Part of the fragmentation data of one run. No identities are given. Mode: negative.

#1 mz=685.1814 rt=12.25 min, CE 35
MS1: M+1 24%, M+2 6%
217.020[2]
303.037[5]
321.078[6]
345.026[5]
363.047[4]
521.103[16]
538.966[7]
580.550[1]
581.165[11]
624.973[12]
666.968[100]

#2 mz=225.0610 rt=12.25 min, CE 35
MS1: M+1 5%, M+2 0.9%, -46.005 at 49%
161.152[1]
179.035[100]

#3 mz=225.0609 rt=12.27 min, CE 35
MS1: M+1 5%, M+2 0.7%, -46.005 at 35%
179.003[100]
205.039[1]

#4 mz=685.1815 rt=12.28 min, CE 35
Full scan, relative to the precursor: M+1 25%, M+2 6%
217.130[2]
303.083[5]
321.121[6]
345.039[6]
363.027[4]
437.034[1]
521.118[18]
539.030[8]
581.073[16]
625.092[13]
666.970[100]

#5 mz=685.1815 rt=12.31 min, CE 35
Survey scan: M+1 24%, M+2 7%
217.038[2]
303.111[5]
320.972[6]
345.040[5]
363.089[3]
521.070[16]
539.112[8]
581.143[14]
625.034[14]
666.915[100]

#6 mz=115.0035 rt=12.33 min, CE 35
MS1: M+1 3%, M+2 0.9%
71.001[100]

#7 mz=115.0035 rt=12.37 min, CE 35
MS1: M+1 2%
70.990[100]

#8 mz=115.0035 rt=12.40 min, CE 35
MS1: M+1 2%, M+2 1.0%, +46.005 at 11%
70.976[100]
86.942[2]

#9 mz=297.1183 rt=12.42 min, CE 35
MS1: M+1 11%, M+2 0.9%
251.124[100]

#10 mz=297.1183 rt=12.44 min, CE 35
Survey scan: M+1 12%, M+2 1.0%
251.147[100]

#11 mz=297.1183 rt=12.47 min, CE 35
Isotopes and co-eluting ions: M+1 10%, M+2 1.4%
251.110[100]

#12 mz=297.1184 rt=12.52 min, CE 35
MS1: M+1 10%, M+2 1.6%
205.062[4]
251.100[100]
277.012[1]

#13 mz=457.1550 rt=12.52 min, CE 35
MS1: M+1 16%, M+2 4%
179.052[3]
217.027[2]
295.127[20]
313.040[100]
354.978[25]
395.109[7]

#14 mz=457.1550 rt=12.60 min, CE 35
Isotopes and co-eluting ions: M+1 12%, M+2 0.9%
161.033[1]
179.071[3]
217.035[2]
295.047[19]
313.111[100]
354.993[23]
395.113[5]

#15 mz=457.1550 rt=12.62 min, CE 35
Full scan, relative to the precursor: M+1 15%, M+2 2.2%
161.049[1]
179.034[3]
217.100[2]
295.114[19]
313.072[100]
355.001[23]
395.081[6]

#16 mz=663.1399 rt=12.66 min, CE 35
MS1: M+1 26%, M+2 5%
271.078[2]
331.037[100]
602.492[2]

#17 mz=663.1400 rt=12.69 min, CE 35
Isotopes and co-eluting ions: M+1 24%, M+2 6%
211.160[1]
271.039[3]
331.108[100]

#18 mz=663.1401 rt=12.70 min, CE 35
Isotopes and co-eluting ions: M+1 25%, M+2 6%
211.120[2]
271.120[2]
331.064[100]

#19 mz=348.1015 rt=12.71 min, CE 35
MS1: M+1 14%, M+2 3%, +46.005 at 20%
207.113[100]
304.085[85]

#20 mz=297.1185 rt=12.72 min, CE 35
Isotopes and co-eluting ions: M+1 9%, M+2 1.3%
251.154[100]

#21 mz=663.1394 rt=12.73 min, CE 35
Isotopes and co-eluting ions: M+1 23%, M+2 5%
211.008[1]
271.060[2]
331.022[100]

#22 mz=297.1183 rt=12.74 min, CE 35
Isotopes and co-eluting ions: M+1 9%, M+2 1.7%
251.047[100]

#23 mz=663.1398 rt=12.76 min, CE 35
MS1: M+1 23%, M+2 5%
211.089[1]
271.025[2]
331.034[100]
602.100[1]

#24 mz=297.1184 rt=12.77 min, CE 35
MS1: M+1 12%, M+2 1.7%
251.081[100]

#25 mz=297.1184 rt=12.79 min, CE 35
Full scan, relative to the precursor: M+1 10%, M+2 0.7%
251.052[100]

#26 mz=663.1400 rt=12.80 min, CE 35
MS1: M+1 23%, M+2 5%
331.076[100]
602.406[3]

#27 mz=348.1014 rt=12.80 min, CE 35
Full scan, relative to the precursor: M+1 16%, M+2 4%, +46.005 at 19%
207.064[100]
304.067[85]

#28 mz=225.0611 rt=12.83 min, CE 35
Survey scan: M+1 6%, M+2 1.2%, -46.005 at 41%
179.055[100]
180.989[1]
205.083[2]
207.146[2]

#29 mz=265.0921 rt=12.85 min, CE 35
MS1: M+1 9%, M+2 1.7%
85.071[9]
87.052[4]
89.046[26]
101.122[12]
113.041[22]
119.006[33]
124.989[2]
131.061[8]
143.025[34]
148.998[5]
161.003[30]
178.986[100]

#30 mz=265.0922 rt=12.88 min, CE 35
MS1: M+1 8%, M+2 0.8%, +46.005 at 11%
85.027[9]
87.077[6]
89.020[29]
101.067[10]
113.065[26]
119.037[33]
125.079[2]
131.028[10]
143.047[27]
149.053[7]
160.987[26]
179.036[100]

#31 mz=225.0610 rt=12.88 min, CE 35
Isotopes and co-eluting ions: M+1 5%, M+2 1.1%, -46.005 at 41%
179.011[100]
181.178[2]
206.993[3]

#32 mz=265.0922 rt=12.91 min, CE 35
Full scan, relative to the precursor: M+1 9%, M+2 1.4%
85.029[8]
87.052[7]
89.048[34]
101.031[13]
106.888[2]
113.014[21]
119.088[37]
125.161[3]
130.991[12]
143.089[31]
148.929[6]
161.070[23]
179.091[100]
218.940[8]

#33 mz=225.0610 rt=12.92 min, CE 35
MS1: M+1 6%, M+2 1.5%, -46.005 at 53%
165.121[1]
179.027[100]
205.118[1]
207.019[1]

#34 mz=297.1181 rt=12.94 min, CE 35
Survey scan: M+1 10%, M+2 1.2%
251.055[100]

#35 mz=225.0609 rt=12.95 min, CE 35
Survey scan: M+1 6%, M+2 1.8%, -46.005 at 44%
161.098[2]
178.972[100]
205.108[2]
206.914[3]

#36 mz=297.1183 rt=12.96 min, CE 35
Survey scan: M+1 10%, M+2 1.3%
251.142[100]

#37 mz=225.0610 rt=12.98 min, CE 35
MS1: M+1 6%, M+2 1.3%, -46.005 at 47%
179.080[100]
205.065[1]
207.084[2]

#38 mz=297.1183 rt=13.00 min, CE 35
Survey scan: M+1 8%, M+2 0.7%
251.069[100]

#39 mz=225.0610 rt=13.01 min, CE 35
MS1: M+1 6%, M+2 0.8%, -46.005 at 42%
161.012[1]
178.972[100]
207.121[2]

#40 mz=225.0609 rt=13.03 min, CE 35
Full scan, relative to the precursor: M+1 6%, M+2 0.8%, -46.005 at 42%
179.028[100]
181.019[1]
207.057[2]

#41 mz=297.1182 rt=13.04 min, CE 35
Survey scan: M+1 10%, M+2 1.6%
205.023[1]
251.141[100]

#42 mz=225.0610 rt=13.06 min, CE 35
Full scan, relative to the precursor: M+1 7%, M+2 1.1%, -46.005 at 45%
179.017[100]
205.039[2]
207.077[2]

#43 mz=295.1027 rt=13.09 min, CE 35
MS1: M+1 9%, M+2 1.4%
85.118[2]
86.994[4]
89.011[46]
101.078[49]
113.023[66]
119.039[100]
125.062[10]
131.014[21]
133.111[15]
143.104[45]
149.148[7]
161.051[8]
179.104[15]
249.125[15]

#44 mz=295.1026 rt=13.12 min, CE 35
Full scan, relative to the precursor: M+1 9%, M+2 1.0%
88.988[59]
95.031[2]
101.101[55]
112.955[83]
115.080[4]
119.046[100]
125.146[6]
131.005[27]
133.100[21]
143.057[52]
148.998[8]
160.873[26]
179.066[23]
249.077[8]

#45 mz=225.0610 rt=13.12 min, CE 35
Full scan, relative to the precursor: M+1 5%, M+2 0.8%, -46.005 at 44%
178.958[100]
206.938[1]

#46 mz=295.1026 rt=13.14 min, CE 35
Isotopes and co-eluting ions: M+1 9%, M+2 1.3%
87.109[9]
89.012[64]
101.020[72]
112.981[87]
115.139[5]
119.084[100]
125.041[13]
131.042[32]
133.032[24]
143.106[60]
148.938[13]
160.894[23]
178.943[27]
249.073[7]

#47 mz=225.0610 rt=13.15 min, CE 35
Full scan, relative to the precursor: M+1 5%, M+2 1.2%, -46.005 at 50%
179.027[100]
205.077[1]
207.082[2]

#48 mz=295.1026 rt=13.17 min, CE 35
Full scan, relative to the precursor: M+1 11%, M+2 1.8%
87.038[5]
88.948[64]
101.069[51]
113.083[84]
115.067[4]
119.082[100]
125.106[5]
131.036[20]
133.129[18]
143.018[43]
149.054[9]
160.997[15]
249.183[5]
251.044[3]

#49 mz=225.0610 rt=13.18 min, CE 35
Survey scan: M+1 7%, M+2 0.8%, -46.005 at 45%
179.046[100]
205.193[1]
206.940[2]

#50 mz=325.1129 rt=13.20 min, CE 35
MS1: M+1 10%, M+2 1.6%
113.115[2]
117.041[71]
161.064[5]
189.051[3]
207.102[7]
218.757[2]
278.326[16]
279.012[100]

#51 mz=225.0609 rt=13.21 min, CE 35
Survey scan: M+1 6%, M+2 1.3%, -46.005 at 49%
179.063[100]
207.025[2]

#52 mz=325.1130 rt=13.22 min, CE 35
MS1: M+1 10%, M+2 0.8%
117.098[67]
161.065[6]
189.028[1]
207.064[7]
218.888[2]
279.079[100]

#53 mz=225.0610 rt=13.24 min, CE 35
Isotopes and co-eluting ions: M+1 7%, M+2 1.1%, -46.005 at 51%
178.955[100]
207.020[3]

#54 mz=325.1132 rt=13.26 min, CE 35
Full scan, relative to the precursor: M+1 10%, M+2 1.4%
117.030[52]
160.960[3]
179.084[1]
189.204[1]
206.896[5]
278.871[100]

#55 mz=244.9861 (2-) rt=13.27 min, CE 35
97.089[2]
169.035[92]
205.161[2]
223.135[3]
241.017[100]
320.922[34]

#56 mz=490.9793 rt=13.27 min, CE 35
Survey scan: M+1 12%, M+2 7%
410.984[100]

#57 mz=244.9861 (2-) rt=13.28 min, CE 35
96.945[2]
169.011[98]
205.155[2]
223.000[3]
240.994[100]
320.929[39]

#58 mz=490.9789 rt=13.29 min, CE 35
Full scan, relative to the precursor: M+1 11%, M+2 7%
410.971[100]

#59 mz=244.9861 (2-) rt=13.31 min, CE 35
97.064[3]
169.075[94]
205.144[2]
222.996[2]
240.982[100]
320.840[36]

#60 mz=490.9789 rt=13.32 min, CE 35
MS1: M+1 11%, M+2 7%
410.947[100]

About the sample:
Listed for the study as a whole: Jatropha curcas, blank sample
MS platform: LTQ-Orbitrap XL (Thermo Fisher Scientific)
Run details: isolate: KDRI2022_SE15_JC0004; dev stage: stage 4; organism: Jatropha curcas; tissue: fruit
Data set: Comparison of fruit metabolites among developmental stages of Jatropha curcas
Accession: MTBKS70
